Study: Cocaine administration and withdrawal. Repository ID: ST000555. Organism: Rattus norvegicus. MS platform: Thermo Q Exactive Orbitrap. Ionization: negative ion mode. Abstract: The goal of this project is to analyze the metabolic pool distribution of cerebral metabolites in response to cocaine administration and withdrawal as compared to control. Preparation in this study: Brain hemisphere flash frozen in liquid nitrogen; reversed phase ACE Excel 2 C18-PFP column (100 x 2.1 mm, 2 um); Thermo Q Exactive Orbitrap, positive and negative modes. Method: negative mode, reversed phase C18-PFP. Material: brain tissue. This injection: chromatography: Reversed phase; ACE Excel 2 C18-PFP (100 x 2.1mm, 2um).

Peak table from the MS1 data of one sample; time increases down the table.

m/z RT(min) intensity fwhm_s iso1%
273.1 2.47 2.7e4 2 19
576.3 2.47 1.3e4 2 45
417.3 2.47 8.9e3 2 -
297.1 2.48 1.2e4 2 24
410.1 2.49 8.9e3 3 -
302.0 2.49 8.1e3 2 -
690.1 2.49 1.6e4 3 57
931.3 2.49 1.5e4 4 50
363.2 2.50 2.7e4 2 21
402.1 2.50 1.6e4 2 33
931.6 2.50 1.1e4 3 63
351.1 2.51 3.4e4 2 32
515.1 2.51 1.2e4 2 41
245.2 2.51 1.1e4 3 -
126.2 2.52 1.5e4 2 -
265.1 2.52 7.1e3 2 -
279.2 2.52 6.6e3 4 -
894.1 2.52 1.1e4 1 -
324.2 2.52 6.2e3 2 -
221.1 2.53 4.0e4 2 14
220.3 2.53 6.3e3 5 -
214.1 2.53 6.2e3 3 -
144.1 2.54 1.2e4 2 -
549.2 2.54 6.8e3 4 -
543.2 2.55 2.0e4 3 33
226.2 2.55 1.0e4 16 -
441.1 2.56 1.8e4 3 31
427.2 2.56 7.3e3 3 -
389.2 2.56 4.2e4 2 18
576.2 2.56 1.4e4 4 -
388.3 2.56 6.5e3 3 -
429.1 2.56 6.1e3 3 -
265.1 2.57 1.7e4 2 -
619.0 2.57 1.7e4 2 -
215.1 2.57 1.5e4 2 18
385.2 2.57 1.4e4 2 41
699.0 2.57 7.6e3 2 66
724.1 2.57 6.9e3 3 53
331.2 2.57 6.3e3 3 -
486.1 2.58 3.5e4 2 29
373.1 2.58 1.7e4 2 -
900.8 2.58 6.6e3 3 -
302.1 2.58 6.1e3 3 -
657.2 2.59 1.5e4 2 31
436.2 2.60 1.3e4 3 38
478.2 2.60 8.8e3 5 -
829.1 2.60 8.7e3 3 49
852.3 2.60 6.5e3 4 64
271.2 2.60 2.3e4 3 17
353.2 2.61 1.7e4 2 22
861.1 2.61 6.3e3 8 -
225.2 2.62 5.1e4 22 -
409.2 2.62 7.9e3 3 -
288.2 2.63 9.0e3 3 -
780.7 2.63 8.3e3 3 -
825.3 2.63 7.9e3 2 70
876.1 2.63 7.4e3 2 38
123.0 2.63 7.1e3 2 -
411.2 2.63 2.3e4 3 29
796.8 2.63 1.7e4 1 30
429.0 2.63 1.3e4 2 37
811.4 2.63 1.2e4 2 -
823.1 2.63 7.3e3 2 45
813.9 2.63 7.0e3 3 -
727.5 2.64 6.5e3 4 -
501.2 2.65 1.2e4 2 53
702.3 2.65 6.4e3 4 -
381.3 2.66 7.9e3 2 -
405.1 2.66 8.8e3 4 25
819.4 2.66 6.8e3 4 -
342.3 2.66 6.1e3 3 -
424.1 2.67 3.8e4 5 33
387.2 2.67 1.9e4 2 24
649.2 2.67 7.5e3 3 -
229.1 2.68 1.1e4 2 13
444.0 2.68 1.0e4 4 46
334.2 2.68 9.4e3 4 -
871.2 2.68 6.8e3 2 58
399.3 2.68 6.6e3 2 -
271.2 2.69 1.2e4 2 -
870.5 2.69 1.2e4 3 51
373.2 2.70 2.0e4 2 28
486.2 2.70 1.2e4 2 -
672.3 2.70 7.1e3 2 36
571.3 2.70 3.3e4 2 25
471.4 2.70 1.3e4 2 36
937.4 2.70 8.4e3 3 54
435.2 2.70 7.4e3 2 -
522.2 2.70 7.2e3 2 43
787.9 2.70 6.7e3 3 32
860.2 2.71 9.1e3 5 -
838.2 2.71 7.5e3 3 -
468.3 2.71 6.5e3 2 -
222.7 2.72 4.0e4 2 -
860.7 2.72 2.3e4 2 -
917.1 2.72 7.5e3 5 33
851.1 2.73 4.7e4 3 51
355.2 2.73 4.0e4 2 22
814.8 2.73 3.4e4 3 24
206.7 2.73 2.2e4 3 -
